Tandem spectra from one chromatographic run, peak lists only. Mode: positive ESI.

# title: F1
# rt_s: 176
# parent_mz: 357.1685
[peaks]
mz 84.033 abund 21
mz 86.049 abund 42
mz 96.000 abund 98
mz 120.041 abund 91
mz 121.046 abund 17
mz 137.023 abund 19
mz 146.025 abund 95
mz 147.029 abund 15
mz 163.007 abund 21
mz 166.059 abund 29
mz 188.042 abund 20
mz 197.100 abund 18
mz 198.121 abund 16
mz 296.108 abund 17
mz 340.141 abund 17
mz 355.127 abund 40
mz 355.155 abund 73
mz 357.169 abund 100
//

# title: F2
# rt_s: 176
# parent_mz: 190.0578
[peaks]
mz 95.004 abund 13
mz 108.001 abund 29
mz 117.017 abund 13
mz 133.015 abund 34
mz 134.022 abund 16
mz 142.029 abund 14
mz 144.046 abund 26
mz 146.025 abund 52
mz 147.033 abund 49
mz 148.040 abund 24
mz 158.025 abund 15
mz 159.035 abund 18
mz 160.044 abund 28
mz 162.059 abund 21
mz 170.029 abund 21
mz 172.044 abund 22
mz 188.044 abund 18
mz 190.058 abund 100
//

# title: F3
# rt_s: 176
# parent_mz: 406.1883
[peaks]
mz 80.984 abund 5
mz 83.997 abund 9
mz 86.050 abund 19
mz 96.000 abund 5
mz 120.041 abund 11
mz 132.065 abund 10
mz 136.039 abund 100
mz 137.043 abund 11
mz 139.051 abund 5
mz 149.035 abund 4
mz 150.058 abund 6
mz 152.073 abund 6
mz 195.061 abund 6
mz 202.060 abund 14
mz 234.137 abund 6
mz 247.087 abund 33
mz 248.091 abund 6
mz 404.159 abund 11
//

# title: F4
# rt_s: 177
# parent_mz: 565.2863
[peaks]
mz 110.030 abund 100
mz 111.032 abund 7
mz 155.059 abund 68
mz 159.059 abund 83
mz 160.062 abund 9
mz 187.059 abund 7
mz 197.101 abund 7
mz 296.136 abund 12
mz 324.131 abund 14
mz 341.159 abund 10
mz 520.265 abund 24
mz 521.266 abund 11
mz 548.263 abund 15
mz 562.221 abund 8
mz 562.262 abund 7
mz 562.298 abund 7
mz 563.229 abund 9
mz 565.287 abund 60
//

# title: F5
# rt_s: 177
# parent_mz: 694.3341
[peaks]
mz 86.049 abund 10
mz 110.029 abund 88
mz 155.059 abund 62
mz 156.044 abund 66
mz 159.059 abund 100
mz 160.062 abund 12
mz 163.007 abund 18
mz 240.077 abund 11
mz 341.160 abund 11
mz 342.143 abund 18
mz 353.169 abund 11
mz 649.310 abund 15
mz 677.312 abund 13
mz 691.264 abund 12
mz 691.338 abund 18
mz 692.249 abund 16
mz 692.326 abund 16
mz 694.335 abund 81
//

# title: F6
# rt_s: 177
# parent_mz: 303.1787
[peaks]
mz 119.045 abund 80
mz 131.048 abund 100
mz 137.024 abund 49
mz 146.061 abund 59
mz 152.036 abund 51
mz 155.053 abund 53
mz 157.069 abund 48
mz 158.084 abund 56
mz 176.041 abund 68
mz 186.062 abund 47
mz 190.060 abund 57
mz 192.074 abund 50
mz 211.124 abund 92
mz 216.078 abund 59
mz 256.076 abund 53
mz 258.090 abund 55
mz 301.109 abund 74
mz 301.141 abund 75
//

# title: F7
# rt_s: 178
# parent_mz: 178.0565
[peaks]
mz 108.003 abund 34
mz 117.018 abund 34
mz 120.041 abund 63
mz 121.038 abund 25
mz 132.043 abund 51
mz 133.015 abund 62
mz 134.023 abund 98
mz 136.064 abund 37
mz 146.025 abund 41
mz 147.034 abund 33
mz 148.041 abund 100
mz 150.022 abund 33
mz 150.056 abund 29
mz 160.044 abund 61
mz 163.030 abund 30
mz 176.041 abund 78
mz 176.077 abund 52
mz 178.057 abund 75
//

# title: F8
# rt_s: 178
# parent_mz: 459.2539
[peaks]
mz 70.014 abund 34
mz 86.049 abund 20
mz 100.068 abund 18
mz 110.028 abund 22
mz 120.041 abund 33
mz 136.039 abund 16
mz 137.024 abund 23
mz 163.007 abund 73
mz 169.103 abund 29
mz 195.060 abund 44
mz 197.103 abund 37
mz 263.120 abund 100
mz 264.118 abund 22
mz 360.181 abund 68
mz 361.187 abund 15
mz 456.195 abund 41
mz 457.194 abund 43
mz 457.221 abund 42
//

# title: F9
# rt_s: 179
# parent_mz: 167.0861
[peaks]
mz 83.012 abund 6
mz 95.015 abund 10
mz 97.032 abund 7
mz 109.034 abund 36
mz 110.043 abund 5
mz 111.014 abund 7
mz 121.039 abund 4
mz 122.021 abund 5
mz 123.016 abund 6
mz 124.024 abund 11
mz 125.032 abund 10
mz 133.013 abund 5
mz 137.035 abund 100
mz 138.042 abund 96
mz 139.047 abund 5
mz 148.041 abund 8
mz 152.061 abund 22
mz 167.087 abund 18
//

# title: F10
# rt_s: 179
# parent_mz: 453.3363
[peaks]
mz 86.050 abund 5
mz 100.068 abund 27
mz 110.028 abund 4
mz 156.044 abund 5
mz 182.125 abund 17
mz 195.061 abund 4
mz 209.139 abund 37
mz 210.124 abund 52
mz 211.126 abund 9
mz 226.168 abund 14
mz 227.153 abund 5
mz 326.266 abund 18
mz 327.269 abund 5
mz 336.216 abund 12
mz 435.327 abund 37
mz 436.330 abund 10
mz 451.184 abund 7
mz 453.338 abund 100
//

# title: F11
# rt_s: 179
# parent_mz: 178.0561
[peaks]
mz 117.017 abund 29
mz 118.024 abund 32
mz 120.041 abund 41
mz 121.036 abund 29
mz 122.045 abund 30
mz 132.008 abund 39
mz 133.015 abund 68
mz 133.039 abund 28
mz 134.023 abund 86
mz 146.026 abund 43
mz 147.057 abund 42
mz 148.041 abund 100
mz 150.020 abund 74
mz 150.058 abund 33
mz 160.044 abund 44
mz 176.041 abund 68
mz 176.078 abund 39
mz 178.056 abund 48
//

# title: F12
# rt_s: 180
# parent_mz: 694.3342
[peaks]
mz 86.049 abund 22
mz 110.029 abund 84
mz 155.059 abund 59
mz 156.043 abund 100
mz 159.059 abund 96
mz 160.064 abund 10
mz 163.008 abund 28
mz 240.076 abund 32
mz 286.087 abund 13
mz 324.131 abund 11
mz 342.146 abund 20
mz 353.169 abund 19
mz 539.256 abund 10
mz 677.320 abund 11
mz 691.291 abund 20
mz 691.344 abund 29
mz 692.266 abund 32
mz 694.335 abund 96
//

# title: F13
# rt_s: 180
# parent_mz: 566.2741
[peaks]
mz 110.030 abund 89
mz 111.033 abund 5
mz 132.043 abund 5
mz 155.060 abund 33
mz 156.044 abund 83
mz 157.047 abund 6
mz 159.059 abund 100
mz 160.063 abund 11
mz 187.058 abund 7
mz 197.101 abund 9
mz 296.135 abund 7
mz 324.131 abund 10
mz 325.115 abund 9
mz 342.143 abund 11
mz 520.263 abund 14
mz 548.262 abund 6
mz 564.242 abund 7
mz 566.275 abund 32
//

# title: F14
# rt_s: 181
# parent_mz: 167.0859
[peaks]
mz 95.014 abund 13
mz 105.013 abund 10
mz 109.009 abund 22
mz 109.034 abund 38
mz 110.017 abund 17
mz 120.041 abund 13
mz 121.037 abund 11
mz 122.019 abund 12
mz 123.020 abund 20
mz 123.054 abund 10
mz 124.028 abund 13
mz 133.015 abund 49
mz 137.035 abund 100
mz 138.042 abund 83
mz 139.048 abund 11
mz 147.031 abund 17
mz 148.041 abund 50
mz 152.061 abund 18
//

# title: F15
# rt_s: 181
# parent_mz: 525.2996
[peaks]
mz 86.049 abund 46
mz 98.052 abund 19
mz 110.029 abund 100
mz 120.042 abund 17
mz 137.022 abund 17
mz 177.027 abund 18
mz 195.059 abund 21
mz 197.103 abund 27
mz 209.077 abund 20
mz 214.082 abund 23
mz 227.091 abund 82
mz 334.096 abund 24
mz 366.124 abund 19
mz 522.180 abund 49
mz 522.284 abund 15
mz 523.204 abund 47
mz 523.252 abund 38
mz 525.296 abund 26
//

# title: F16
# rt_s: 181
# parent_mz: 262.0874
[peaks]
mz 80.985 abund 42
mz 98.932 abund 31
mz 108.002 abund 29
mz 122.020 abund 40
mz 146.025 abund 41
mz 160.043 abund 36
mz 164.076 abund 31
mz 172.047 abund 31
mz 174.061 abund 34
mz 176.041 abund 31
mz 190.059 abund 30
mz 202.060 abund 40
mz 216.078 abund 35
mz 244.074 abund 33
mz 260.072 abund 49
mz 260.108 abund 100
mz 260.144 abund 43
mz 262.087 abund 38
//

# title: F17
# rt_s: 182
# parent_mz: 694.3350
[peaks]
mz 86.049 abund 16
mz 110.030 abund 89
mz 120.042 abund 13
mz 136.039 abund 19
mz 155.060 abund 44
mz 156.045 abund 66
mz 159.059 abund 100
mz 163.007 abund 45
mz 177.024 abund 19
mz 240.076 abund 22
mz 324.130 abund 13
mz 342.138 abund 20
mz 353.170 abund 14
mz 691.313 abund 48
mz 691.340 abund 48
mz 692.251 abund 55
mz 692.349 abund 68
mz 694.333 abund 86
//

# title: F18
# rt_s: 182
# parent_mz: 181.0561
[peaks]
mz 83.001 abund 20
mz 91.009 abund 7
mz 96.984 abund 5
mz 111.003 abund 75
mz 121.035 abund 12
mz 122.044 abund 7
mz 135.007 abund 4
mz 135.053 abund 8
mz 136.063 abund 11
mz 139.003 abund 100
mz 139.038 abund 13
mz 140.008 abund 5
mz 150.059 abund 4
mz 164.073 abund 6
mz 165.081 abund 5
mz 179.088 abund 6
mz 181.057 abund 60
//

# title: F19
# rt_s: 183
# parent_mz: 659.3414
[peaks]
mz 70.014 abund 7
mz 120.040 abund 11
mz 141.066 abund 22
mz 169.066 abund 38
mz 199.081 abund 16
mz 217.108 abund 7
mz 227.080 abund 35
mz 229.095 abund 13
mz 245.106 abund 10
mz 247.107 abund 9
mz 316.151 abund 9
mz 326.158 abund 7
mz 344.169 abund 100
mz 345.171 abund 18
mz 491.244 abund 15
mz 656.281 abund 8
mz 657.284 abund 11
mz 659.340 abund 39
//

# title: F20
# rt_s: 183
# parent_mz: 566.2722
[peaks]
mz 110.029 abund 78
mz 155.059 abund 37
mz 156.044 abund 74
mz 159.059 abund 100
mz 160.061 abund 9
mz 163.006 abund 7
mz 197.102 abund 9
mz 296.135 abund 8
mz 324.133 abund 9
mz 342.144 abund 12
mz 520.266 abund 19
mz 563.203 abund 8
mz 563.245 abund 11
mz 564.219 abund 15
mz 564.259 abund 14
mz 564.303 abund 10
mz 564.338 abund 14
mz 566.272 abund 41
//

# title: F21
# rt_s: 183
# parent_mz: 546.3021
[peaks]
mz 84.032 abund 11
mz 86.049 abund 11
mz 110.028 abund 11
mz 120.041 abund 13
mz 136.040 abund 10
mz 163.007 abund 24
mz 178.060 abund 10
mz 195.061 abund 44
mz 244.078 abund 9
mz 309.162 abund 11
mz 310.158 abund 8
mz 366.230 abund 31
mz 367.238 abund 8
mz 384.241 abund 23
mz 543.241 abund 20
mz 543.284 abund 14
mz 544.213 abund 42
mz 546.303 abund 100
//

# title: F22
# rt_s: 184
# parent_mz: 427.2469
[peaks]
mz 80.984 abund 6
mz 83.997 abund 9
mz 86.049 abund 100
mz 87.053 abund 5
mz 120.041 abund 8
mz 154.090 abund 5
mz 183.120 abund 14
mz 195.060 abund 10
mz 197.101 abund 74
mz 198.104 abund 12
mz 203.112 abund 22
mz 211.119 abund 8
mz 216.100 abund 7
mz 225.101 abund 10
mz 267.129 abund 7
mz 328.207 abund 10
mz 424.171 abund 8
mz 425.169 abund 18
//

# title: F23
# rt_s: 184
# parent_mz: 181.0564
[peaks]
mz 83.001 abund 27
mz 91.008 abund 17
mz 94.020 abund 14
mz 107.007 abund 9
mz 110.018 abund 12
mz 111.002 abund 100
mz 115.013 abund 10
mz 121.037 abund 18
mz 122.020 abund 9
mz 122.045 abund 15
mz 134.060 abund 12
mz 136.062 abund 18
mz 139.003 abund 90
mz 139.038 abund 9
mz 150.058 abund 22
mz 151.062 abund 11
mz 179.089 abund 9
mz 181.057 abund 55
//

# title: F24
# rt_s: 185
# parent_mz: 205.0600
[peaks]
mz 115.012 abund 23
mz 117.028 abund 30
mz 122.021 abund 24
mz 136.039 abund 25
mz 141.034 abund 27
mz 144.021 abund 24
mz 145.031 abund 28
mz 146.026 abund 24
mz 148.040 abund 34
mz 160.043 abund 73
mz 161.049 abund 38
mz 162.034 abund 25
mz 162.058 abund 31
mz 178.056 abund 100
mz 188.041 abund 47
mz 190.033 abund 21
mz 192.014 abund 44
mz 205.061 abund 64
//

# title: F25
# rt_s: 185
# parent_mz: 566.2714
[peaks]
mz 110.029 abund 80
mz 155.059 abund 38
mz 156.044 abund 95
mz 157.048 abund 10
mz 159.059 abund 100
mz 160.063 abund 15
mz 163.007 abund 11
mz 181.141 abund 16
mz 197.102 abund 17
mz 324.132 abund 12
mz 325.116 abund 14
mz 342.143 abund 11
mz 520.266 abund 14
mz 548.258 abund 9
mz 563.232 abund 14
mz 564.225 abund 31
mz 564.340 abund 14
mz 566.271 abund 50
//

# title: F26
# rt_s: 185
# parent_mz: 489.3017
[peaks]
mz 70.014 abund 12
mz 86.049 abund 10
mz 110.029 abund 8
mz 120.041 abund 10
mz 137.023 abund 7
mz 141.032 abund 7
mz 152.073 abund 58
mz 153.076 abund 8
mz 180.072 abund 32
mz 183.119 abund 9
mz 189.026 abund 12
mz 195.059 abund 12
mz 209.102 abund 13
mz 227.115 abund 9
mz 344.221 abund 7
mz 486.207 abund 15
mz 487.223 abund 16
mz 489.302 abund 100
//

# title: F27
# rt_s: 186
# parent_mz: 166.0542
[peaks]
mz 104.006 abund 7
mz 108.002 abund 4
mz 109.010 abund 29
mz 110.016 abund 5
mz 123.005 abund 9
mz 124.037 abund 27
mz 133.015 abund 51
mz 134.019 abund 5
mz 140.034 abund 4
mz 147.032 abund 7
mz 148.041 abund 100
mz 149.045 abund 14
mz 151.028 abund 7
mz 166.054 abund 28
//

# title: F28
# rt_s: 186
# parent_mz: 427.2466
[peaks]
mz 86.049 abund 100
mz 120.040 abund 17
mz 150.056 abund 11
mz 157.101 abund 23
mz 163.007 abund 11
mz 166.057 abund 13
mz 185.100 abund 18
mz 195.060 abund 20
mz 197.101 abund 69
mz 203.112 abund 22
mz 216.098 abund 17
mz 231.091 abund 11
mz 267.128 abund 26
mz 281.132 abund 19
mz 313.140 abund 22
mz 424.170 abund 12
mz 425.171 abund 31
mz 425.200 abund 33
//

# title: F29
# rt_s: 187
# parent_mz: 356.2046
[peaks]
mz 86.049 abund 44
mz 122.021 abund 24
mz 122.059 abund 21
mz 137.023 abund 19
mz 162.061 abund 19
mz 163.092 abund 24
mz 181.139 abund 20
mz 188.041 abund 20
mz 197.101 abund 27
mz 202.062 abund 22
mz 216.077 abund 22
mz 310.098 abund 20
mz 310.130 abund 20
mz 312.106 abund 23
mz 338.124 abund 19
mz 340.144 abund 18
mz 354.124 abund 92
mz 354.157 abund 100
//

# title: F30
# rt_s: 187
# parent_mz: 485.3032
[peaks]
mz 84.033 abund 32
mz 86.049 abund 100
mz 98.053 abund 56
mz 110.029 abund 36
mz 120.041 abund 39
mz 128.105 abund 43
mz 152.073 abund 42
mz 163.005 abund 38
mz 195.060 abund 49
mz 197.100 abund 50
mz 214.079 abund 33
mz 227.115 abund 42
mz 231.089 abund 53
mz 242.128 abund 42
mz 243.113 abund 51
mz 482.208 abund 78
mz 483.179 abund 70
mz 483.215 abund 99
//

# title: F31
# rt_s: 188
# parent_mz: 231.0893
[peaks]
mz 121.036 abund 34
mz 122.040 abund 4
mz 186.065 abund 5
mz 188.075 abund 5
mz 199.060 abund 20
mz 214.058 abund 5
mz 215.057 abund 100
mz 216.064 abund 48
mz 217.067 abund 6
mz 231.089 abund 46
//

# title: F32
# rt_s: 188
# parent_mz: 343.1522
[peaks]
mz 86.049 abund 8
mz 95.999 abund 65
mz 120.041 abund 61
mz 121.045 abund 11
mz 128.013 abund 10
mz 138.091 abund 10
mz 146.025 abund 100
mz 147.030 abund 13
mz 166.056 abund 16
mz 184.067 abund 23
mz 188.043 abund 8
mz 192.039 abund 9
mz 297.109 abund 8
mz 324.109 abund 9
mz 326.127 abund 9
mz 341.139 abund 23
mz 341.173 abund 24
mz 343.154 abund 56
//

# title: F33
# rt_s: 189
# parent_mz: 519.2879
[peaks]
mz 86.049 abund 24
mz 110.029 abund 55
mz 120.041 abund 100
mz 152.073 abund 19
mz 163.006 abund 56
mz 165.071 abund 30
mz 180.072 abund 15
mz 195.058 abund 15
mz 227.090 abund 25
mz 231.087 abund 14
mz 233.144 abund 23
mz 261.103 abund 29
mz 276.114 abund 27
mz 278.130 abund 16
mz 407.219 abund 26
mz 516.208 abund 25
mz 517.198 abund 31
mz 517.256 abund 27
//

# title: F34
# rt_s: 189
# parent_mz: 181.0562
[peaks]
mz 95.016 abund 9
mz 109.034 abund 16
mz 111.050 abund 17
mz 121.038 abund 5
mz 125.032 abund 4
mz 137.035 abund 8
mz 138.042 abund 100
mz 139.003 abund 7
mz 139.050 abund 56
//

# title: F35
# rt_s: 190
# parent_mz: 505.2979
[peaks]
mz 70.014 abund 8
mz 80.985 abund 3
mz 83.001 abund 3
mz 141.031 abund 7
mz 152.073 abund 47
mz 153.076 abund 4
mz 180.073 abund 34
mz 181.076 abund 4
mz 183.120 abund 7
mz 209.103 abund 10
mz 211.119 abund 4
mz 328.210 abund 4
mz 360.217 abund 4
mz 406.226 abund 13
mz 407.230 abund 3
mz 503.185 abund 3
mz 503.233 abund 3
mz 505.299 abund 100
//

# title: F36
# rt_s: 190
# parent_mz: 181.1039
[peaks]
mz 93.013 abund 4
mz 94.020 abund 8
mz 95.016 abund 8
mz 109.034 abund 15
mz 111.004 abund 7
mz 111.049 abund 19
mz 120.040 abund 6
mz 120.989 abund 6
mz 121.038 abund 8
mz 125.033 abund 10
mz 135.056 abund 6
mz 137.035 abund 17
mz 138.043 abund 100
mz 139.004 abund 8
mz 139.050 abund 65
mz 140.032 abund 5
mz 164.072 abund 6
mz 181.104 abund 18
//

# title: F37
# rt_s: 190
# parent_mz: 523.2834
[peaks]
mz 86.049 abund 24
mz 110.030 abund 100
mz 120.041 abund 37
mz 121.045 abund 11
mz 156.042 abund 8
mz 163.007 abund 9
mz 165.071 abund 7
mz 209.077 abund 12
mz 227.090 abund 63
mz 228.092 abund 9
mz 261.105 abund 8
mz 434.231 abund 7
mz 520.212 abund 13
mz 520.309 abund 11
mz 521.205 abund 16
mz 521.223 abund 17
mz 521.297 abund 18
mz 523.284 abund 24
//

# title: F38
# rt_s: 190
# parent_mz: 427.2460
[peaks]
mz 86.050 abund 100
mz 120.040 abund 20
mz 137.024 abund 22
mz 148.041 abund 20
mz 154.088 abund 41
mz 163.006 abund 26
mz 164.039 abund 18
mz 168.070 abund 17
mz 195.060 abund 30
mz 197.102 abund 83
mz 203.113 abund 23
mz 267.130 abund 19
mz 296.111 abund 16
mz 313.138 abund 27
mz 410.149 abund 24
mz 424.170 abund 17
mz 424.196 abund 21
mz 425.195 abund 60
//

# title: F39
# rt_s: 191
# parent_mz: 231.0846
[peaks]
mz 121.035 abund 26
mz 134.023 abund 16
mz 160.042 abund 25
mz 173.051 abund 25
mz 174.032 abund 19
mz 174.059 abund 33
mz 186.064 abund 23
mz 187.067 abund 27
mz 188.044 abund 18
mz 188.081 abund 20
mz 189.070 abund 16
mz 201.029 abund 23
mz 214.060 abund 21
mz 215.058 abund 74
mz 216.061 abund 50
mz 229.078 abund 30
mz 229.111 abund 23
mz 231.081 abund 100
//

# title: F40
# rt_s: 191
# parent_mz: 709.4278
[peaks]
mz 110.029 abund 29
mz 163.007 abund 41
mz 183.120 abund 80
mz 184.079 abund 47
mz 211.120 abund 100
mz 269.105 abund 51
mz 310.196 abund 30
mz 343.183 abund 24
mz 367.224 abund 30
mz 368.182 abund 41
mz 387.221 abund 27
mz 550.335 abund 30
mz 578.328 abund 26
mz 706.278 abund 38
mz 706.355 abund 45
mz 707.271 abund 51
mz 707.396 abund 33
mz 709.426 abund 91
//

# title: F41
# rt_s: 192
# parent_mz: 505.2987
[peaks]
mz 70.013 abund 13
mz 120.041 abund 8
mz 141.030 abund 7
mz 149.072 abund 8
mz 152.073 abund 57
mz 153.076 abund 9
mz 163.006 abund 6
mz 180.073 abund 46
mz 209.103 abund 15
mz 328.208 abund 8
mz 395.180 abund 14
mz 406.225 abund 15
mz 502.194 abund 9
mz 502.218 abund 10
mz 503.189 abund 12
mz 503.230 abund 13
mz 503.286 abund 6
mz 505.300 abund 100
//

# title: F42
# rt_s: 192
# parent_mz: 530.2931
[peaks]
mz 70.014 abund 10
mz 98.053 abund 7
mz 110.029 abund 10
mz 120.040 abund 15
mz 127.048 abund 29
mz 155.049 abund 48
mz 156.045 abund 10
mz 163.008 abund 11
mz 177.025 abund 12
mz 195.061 abund 7
mz 214.081 abund 14
mz 229.131 abund 100
mz 230.135 abund 16
mz 246.099 abund 8
mz 284.123 abund 9
mz 527.200 abund 12
mz 527.241 abund 11
mz 528.201 abund 22
//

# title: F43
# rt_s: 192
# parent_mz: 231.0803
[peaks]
mz 118.025 abund 14
mz 121.037 abund 22
mz 157.031 abund 15
mz 160.044 abund 28
mz 167.054 abund 20
mz 173.031 abund 16
mz 174.061 abund 19
mz 175.045 abund 26
mz 186.063 abund 19
mz 188.052 abund 22
mz 188.078 abund 15
mz 189.060 abund 15
mz 198.040 abund 17
mz 201.027 abund 21
mz 214.058 abund 15
mz 215.056 abund 62
mz 216.059 abund 41
mz 231.081 abund 100
//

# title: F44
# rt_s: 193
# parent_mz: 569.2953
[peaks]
mz 110.029 abund 11
mz 120.041 abund 12
mz 152.073 abund 26
mz 156.044 abund 10
mz 163.007 abund 15
mz 180.072 abund 16
mz 183.120 abund 11
mz 195.060 abund 16
mz 211.118 abund 11
mz 216.098 abund 42
mz 259.088 abund 16
mz 263.119 abund 8
mz 328.208 abund 10
mz 341.154 abund 8
mz 456.205 abund 8
mz 566.256 abund 18
mz 567.262 abund 23
mz 569.295 abund 100
//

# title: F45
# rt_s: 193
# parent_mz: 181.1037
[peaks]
mz 72.031 abund 5
mz 109.034 abund 7
mz 111.049 abund 5
mz 123.017 abund 21
mz 123.051 abund 7
mz 124.022 abund 5
mz 135.053 abund 5
mz 137.034 abund 100
mz 138.042 abund 33
mz 139.050 abund 31
mz 151.052 abund 20
mz 152.061 abund 49
mz 153.065 abund 8
mz 181.104 abund 16
//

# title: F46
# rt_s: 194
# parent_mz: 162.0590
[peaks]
mz 93.023 abund 3
mz 104.010 abund 4
mz 106.022 abund 9
mz 115.014 abund 4
mz 117.018 abund 4
mz 118.024 abund 9
mz 119.033 abund 9
mz 120.041 abund 50
mz 121.046 abund 4
mz 122.043 abund 3
mz 133.015 abund 5
mz 133.038 abund 3
mz 134.022 abund 16
mz 134.057 abund 6
mz 144.046 abund 6
mz 147.034 abund 3
mz 160.047 abund 4
mz 162.059 abund 100
//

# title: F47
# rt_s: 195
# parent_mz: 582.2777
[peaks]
mz 86.049 abund 31
mz 110.029 abund 23
mz 114.086 abund 67
mz 120.041 abund 22
mz 159.059 abund 11
mz 163.006 abund 15
mz 183.084 abund 45
mz 195.057 abund 14
mz 197.102 abund 100
mz 225.100 abund 47
mz 226.100 abund 14
mz 407.220 abund 57
mz 408.224 abund 15
mz 536.269 abund 20
mz 579.261 abund 28
mz 579.312 abund 21
mz 580.220 abund 41
mz 580.260 abund 41
//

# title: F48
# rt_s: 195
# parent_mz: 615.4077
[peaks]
mz 72.030 abund 16
mz 86.050 abund 16
mz 157.100 abund 23
mz 171.082 abund 22
mz 173.098 abund 33
mz 183.084 abund 46
mz 185.099 abund 26
mz 201.096 abund 75
mz 245.165 abund 23
mz 272.141 abund 38
mz 282.163 abund 100
mz 283.167 abund 17
mz 284.178 abund 16
mz 300.175 abund 41
mz 371.218 abund 58
mz 385.233 abund 20
mz 484.308 abund 14
mz 613.278 abund 18
//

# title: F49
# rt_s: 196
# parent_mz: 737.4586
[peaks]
mz 86.049 abund 8
mz 98.052 abund 63
mz 211.155 abund 54
mz 237.137 abund 7
mz 239.153 abund 47
mz 240.155 abund 8
mz 245.092 abund 23
mz 338.230 abund 35
mz 379.149 abund 9
mz 395.256 abund 28
mz 578.364 abund 10
mz 606.359 abund 26
mz 607.366 abund 10
mz 734.295 abund 10
mz 734.365 abund 13
mz 735.325 abund 15
mz 735.453 abund 11
mz 737.460 abund 100
//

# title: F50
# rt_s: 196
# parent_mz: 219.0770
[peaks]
mz 123.005 abund 33
mz 129.032 abund 40
mz 131.049 abund 40
mz 137.035 abund 56
mz 145.035 abund 35
mz 159.048 abund 60
mz 160.045 abund 31
mz 161.028 abund 100
mz 162.058 abund 38
mz 174.061 abund 46
mz 175.047 abund 40
mz 176.042 abund 79
mz 177.059 abund 42
mz 189.026 abund 35
mz 190.056 abund 36
mz 203.043 abund 36
mz 204.049 abund 35
mz 219.079 abund 78
//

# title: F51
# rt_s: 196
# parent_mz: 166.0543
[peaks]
mz 80.002 abund 6
mz 91.007 abund 7
mz 95.005 abund 9
mz 103.012 abund 7
mz 105.016 abund 10
mz 108.003 abund 6
mz 120.042 abund 20
mz 122.045 abund 9
mz 124.040 abund 9
mz 130.031 abund 6
mz 133.014 abund 100
mz 134.018 abund 8
mz 137.034 abund 8
mz 146.024 abund 9
mz 147.034 abund 10
mz 148.040 abund 44
mz 149.048 abund 7
mz 166.054 abund 10
//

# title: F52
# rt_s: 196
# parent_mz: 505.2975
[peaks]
mz 80.985 abund 15
mz 86.049 abund 15
mz 98.052 abund 30
mz 110.029 abund 16
mz 120.040 abund 26
mz 150.058 abund 15
mz 152.073 abund 95
mz 163.007 abund 17
mz 180.072 abund 50
mz 189.026 abund 34
mz 195.062 abund 19
mz 233.142 abund 17
mz 328.213 abund 16
mz 395.179 abund 17
mz 502.207 abund 24
mz 503.207 abund 34
mz 503.272 abund 35
mz 505.300 abund 100
//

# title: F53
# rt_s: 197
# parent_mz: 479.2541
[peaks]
mz 86.050 abund 9
mz 110.030 abund 100
mz 114.086 abund 10
mz 120.041 abund 28
mz 137.023 abund 9
mz 156.044 abund 14
mz 157.064 abund 21
mz 182.088 abund 11
mz 190.057 abund 9
mz 192.075 abund 17
mz 195.057 abund 11
mz 225.137 abund 24
mz 227.090 abund 13
mz 390.204 abund 9
mz 476.208 abund 14
mz 477.194 abund 27
mz 477.233 abund 19
mz 479.256 abund 19
//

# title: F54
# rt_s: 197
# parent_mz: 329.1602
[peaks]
mz 80.985 abund 23
mz 123.006 abund 28
mz 137.024 abund 47
mz 147.009 abund 29
mz 149.025 abund 19
mz 160.043 abund 18
mz 161.028 abund 21
mz 178.054 abund 19
mz 187.050 abund 19
mz 188.043 abund 23
mz 200.067 abund 34
mz 201.075 abund 20
mz 213.063 abund 21
mz 282.094 abund 25
mz 293.138 abund 33
mz 327.126 abund 27
mz 327.161 abund 22
mz 329.162 abund 100
//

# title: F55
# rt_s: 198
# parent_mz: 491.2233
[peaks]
mz 147.009 abund 93
mz 148.012 abund 8
mz 152.074 abund 6
mz 161.028 abund 6
mz 201.065 abund 6
mz 211.050 abund 6
mz 213.066 abund 33
mz 214.071 abund 6
mz 219.124 abund 8
mz 293.137 abund 80
mz 294.141 abund 18
mz 311.149 abund 50
mz 312.152 abund 14
mz 329.161 abund 100
mz 330.164 abund 19
mz 331.175 abund 9
mz 488.192 abund 7
mz 489.201 abund 11
//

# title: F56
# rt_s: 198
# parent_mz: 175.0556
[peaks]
mz 106.024 abund 17
mz 107.019 abund 22
mz 118.023 abund 19
mz 130.026 abund 34
mz 131.022 abund 34
mz 132.031 abund 59
mz 133.015 abund 45
mz 133.042 abund 18
mz 134.023 abund 28
mz 145.041 abund 71
mz 146.048 abund 55
mz 147.057 abund 48
mz 148.043 abund 24
mz 158.025 abund 24
mz 158.063 abund 18
mz 160.045 abund 23
mz 160.066 abund 17
mz 175.058 abund 100
//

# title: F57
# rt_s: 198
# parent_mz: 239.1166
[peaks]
mz 98.931 abund 26
mz 116.946 abund 16
mz 122.021 abund 10
mz 122.056 abund 8
mz 124.025 abund 17
mz 125.032 abund 100
mz 132.044 abund 8
mz 134.059 abund 12
mz 134.960 abund 15
mz 135.043 abund 10
mz 139.052 abund 22
mz 144.045 abund 9
mz 153.021 abund 8
mz 165.107 abund 10
mz 193.102 abund 9
mz 195.122 abund 16
mz 197.055 abund 10
mz 224.085 abund 9
//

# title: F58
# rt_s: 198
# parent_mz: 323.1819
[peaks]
mz 80.986 abund 18
mz 95.999 abund 42
mz 108.002 abund 18
mz 114.014 abund 91
mz 122.021 abund 17
mz 126.017 abund 15
mz 146.025 abund 17
mz 151.045 abund 15
mz 165.033 abund 21
mz 182.088 abund 100
mz 187.069 abund 39
mz 207.088 abund 27
mz 226.064 abund 19
mz 280.080 abund 18
mz 306.098 abund 18
mz 321.111 abund 17
mz 321.148 abund 33
mz 323.179 abund 48
//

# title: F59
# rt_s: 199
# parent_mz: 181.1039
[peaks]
mz 83.012 abund 16
mz 95.015 abund 9
mz 110.005 abund 5
mz 111.014 abund 100
mz 112.015 abund 6
mz 115.014 abund 5
mz 121.039 abund 5
mz 123.015 abund 17
mz 124.021 abund 6
mz 125.032 abund 22
mz 137.034 abund 51
mz 138.040 abund 13
mz 139.051 abund 7
mz 151.053 abund 9
mz 152.061 abund 32
mz 166.079 abund 6
mz 181.104 abund 15
//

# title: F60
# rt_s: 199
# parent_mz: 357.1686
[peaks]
mz 86.050 abund 8
mz 96.000 abund 80
mz 103.011 abund 10
mz 110.018 abund 6
mz 120.041 abund 100
mz 121.045 abund 10
mz 128.012 abund 9
mz 146.025 abund 85
mz 147.030 abund 9
mz 165.037 abund 7
mz 166.055 abund 32
mz 192.038 abund 11
mz 207.090 abund 7
mz 310.126 abund 7
mz 337.136 abund 6
mz 355.156 abund 20
mz 355.187 abund 11
mz 357.170 abund 63
//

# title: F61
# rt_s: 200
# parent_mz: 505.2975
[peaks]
mz 70.014 abund 9
mz 86.049 abund 10
mz 96.000 abund 6
mz 141.030 abund 7
mz 152.073 abund 39
mz 158.085 abund 7
mz 180.072 abund 30
mz 195.060 abund 7
mz 209.104 abund 8
mz 233.143 abund 9
mz 235.120 abund 20
mz 253.171 abund 6
mz 329.161 abund 9
mz 406.224 abund 17
mz 502.185 abund 9
mz 502.222 abund 9
mz 503.210 abund 13
mz 505.299 abund 100
//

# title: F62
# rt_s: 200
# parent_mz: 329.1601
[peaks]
mz 80.984 abund 46
mz 136.040 abund 63
mz 137.023 abund 53
mz 150.058 abund 46
mz 160.045 abund 52
mz 168.071 abund 43
mz 192.075 abund 46
mz 216.080 abund 60
mz 228.078 abund 62
mz 270.058 abund 73
mz 270.093 abund 46
mz 282.096 abund 48
mz 284.108 abund 59
mz 310.094 abund 54
mz 312.112 abund 48
mz 327.123 abund 83
mz 327.158 abund 76
mz 329.162 abund 100
//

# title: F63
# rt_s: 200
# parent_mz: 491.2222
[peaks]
mz 80.985 abund 17
mz 86.049 abund 29
mz 110.028 abund 20
mz 120.041 abund 32
mz 147.009 abund 72
mz 163.007 abund 21
mz 195.058 abund 35
mz 213.071 abund 18
mz 221.105 abund 33
mz 293.136 abund 54
mz 294.140 abund 20
mz 302.122 abund 18
mz 311.150 abund 40
mz 329.161 abund 100
mz 488.205 abund 53
mz 489.201 abund 58
mz 489.269 abund 29
mz 491.225 abund 52
//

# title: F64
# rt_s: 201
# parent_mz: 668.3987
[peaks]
mz 86.049 abund 55
mz 163.007 abund 6
mz 199.153 abund 7
mz 227.152 abund 8
mz 241.061 abund 6
mz 284.107 abund 8
mz 312.104 abund 46
mz 313.108 abund 7
mz 397.199 abund 73
mz 398.203 abund 13
mz 425.196 abund 100
mz 426.199 abund 20
mz 510.291 abund 8
mz 538.285 abund 35
mz 539.286 abund 9
mz 666.270 abund 8
mz 666.319 abund 9
mz 666.370 abund 6
//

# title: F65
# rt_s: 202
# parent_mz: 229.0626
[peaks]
mz 129.033 abund 13
mz 155.052 abund 13
mz 164.039 abund 12
mz 164.076 abund 24
mz 168.025 abund 20
mz 172.046 abund 12
mz 183.051 abund 100
mz 184.055 abund 17
mz 186.063 abund 16
mz 187.070 abund 13
mz 200.042 abund 13
mz 211.050 abund 33
mz 213.054 abund 20
mz 214.038 abund 92
mz 215.042 abund 12
mz 227.061 abund 13
mz 227.093 abund 15
mz 229.064 abund 52
//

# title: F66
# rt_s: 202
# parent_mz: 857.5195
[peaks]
mz 86.050 abund 3
mz 110.029 abund 2
mz 136.039 abund 2
mz 156.043 abund 2
mz 163.007 abund 7
mz 197.100 abund 2
mz 318.130 abund 2
mz 319.127 abund 2
mz 329.160 abund 2
mz 381.128 abund 2
mz 613.338 abund 3
mz 744.429 abund 3
mz 854.254 abund 2
mz 854.333 abund 6
mz 854.436 abund 7
mz 855.315 abund 5
mz 855.427 abund 10
mz 857.518 abund 100
//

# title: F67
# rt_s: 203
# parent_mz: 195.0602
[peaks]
mz 83.012 abund 6
mz 110.030 abund 22
mz 123.004 abund 12
mz 138.030 abund 100
mz 139.033 abund 7
mz 195.061 abund 28
//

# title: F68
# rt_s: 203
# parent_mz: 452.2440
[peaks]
mz 86.049 abund 12
mz 110.030 abund 100
mz 111.033 abund 6
mz 120.043 abund 6
mz 155.058 abund 5
mz 156.044 abund 17
mz 159.059 abund 11
mz 183.121 abund 6
mz 195.060 abund 8
mz 197.101 abund 20
mz 198.122 abund 7
mz 222.080 abund 7
mz 225.101 abund 6
mz 227.090 abund 11
mz 271.124 abund 7
mz 363.193 abund 8
mz 449.198 abund 6
mz 450.189 abund 16
//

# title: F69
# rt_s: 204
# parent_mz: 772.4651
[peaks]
mz 86.049 abund 4
mz 110.030 abund 5
mz 120.040 abund 5
mz 163.008 abund 5
mz 235.100 abund 3
mz 239.098 abund 3
mz 318.130 abund 5
mz 403.226 abund 7
mz 431.226 abund 4
mz 490.259 abund 3
mz 613.375 abund 5
mz 641.368 abund 5
mz 659.379 abund 6
mz 660.385 abund 3
mz 769.342 abund 9
mz 770.365 abund 10
mz 770.478 abund 8
mz 772.466 abund 100
//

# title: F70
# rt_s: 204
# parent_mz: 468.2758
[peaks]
mz 70.014 abund 12
mz 80.984 abund 6
mz 86.049 abund 21
mz 120.041 abund 9
mz 137.025 abund 5
mz 155.049 abund 21
mz 156.069 abund 10
mz 163.009 abund 7
mz 172.077 abund 100
mz 173.079 abund 12
mz 188.044 abund 6
mz 195.060 abund 12
mz 245.107 abund 6
mz 465.177 abund 7
mz 465.231 abund 7
mz 466.182 abund 16
mz 466.216 abund 19
mz 466.256 abund 9
//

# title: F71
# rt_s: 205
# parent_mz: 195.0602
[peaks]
mz 83.013 abund 4
mz 110.030 abund 21
mz 123.003 abund 11
mz 138.030 abund 100
mz 139.033 abund 7
mz 195.060 abund 27
//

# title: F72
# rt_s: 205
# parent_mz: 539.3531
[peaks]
mz 86.049 abund 100
mz 87.053 abund 6
mz 110.029 abund 6
mz 120.040 abund 7
mz 155.047 abund 6
mz 183.047 abund 7
mz 199.154 abund 17
mz 227.151 abund 7
mz 268.147 abund 15
mz 296.145 abund 31
mz 297.146 abund 6
mz 381.239 abund 30
mz 382.241 abund 7
mz 409.236 abund 31
mz 410.237 abund 10
mz 536.221 abund 10
mz 536.270 abund 7
mz 537.217 abund 11
//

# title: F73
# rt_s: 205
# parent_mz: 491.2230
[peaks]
mz 86.049 abund 10
mz 120.042 abund 7
mz 147.009 abund 50
mz 158.084 abund 8
mz 161.030 abund 6
mz 172.079 abund 5
mz 195.060 abund 8
mz 207.088 abund 7
mz 219.126 abund 24
mz 265.102 abund 5
mz 267.118 abund 11
mz 293.138 abund 17
mz 311.149 abund 25
mz 312.153 abund 7
mz 329.161 abund 100
mz 330.165 abund 23
mz 488.201 abund 11
mz 489.199 abund 9
//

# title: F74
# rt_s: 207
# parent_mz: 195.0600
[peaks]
mz 83.013 abund 6
mz 110.029 abund 21
mz 123.003 abund 12
mz 138.030 abund 100
mz 139.033 abund 5
mz 195.060 abund 31
//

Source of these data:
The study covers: Paenibacillus peoriae KCTC 3763, Pseudomonas fluorescens
MS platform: impact HD
Preparation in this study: Extraction with 50% methanol-water; UPLC with Kinetex 1.7 um C18 column (50x2.1 mm); Bruker Maxis Impact Q-TOF, ESI positive mode, MS/MS.
Study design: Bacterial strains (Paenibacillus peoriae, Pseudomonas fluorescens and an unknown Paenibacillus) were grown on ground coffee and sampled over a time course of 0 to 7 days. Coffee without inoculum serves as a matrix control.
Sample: time: day 0; extract: 50% methanol in water; material: ground coffee culture extract
Project: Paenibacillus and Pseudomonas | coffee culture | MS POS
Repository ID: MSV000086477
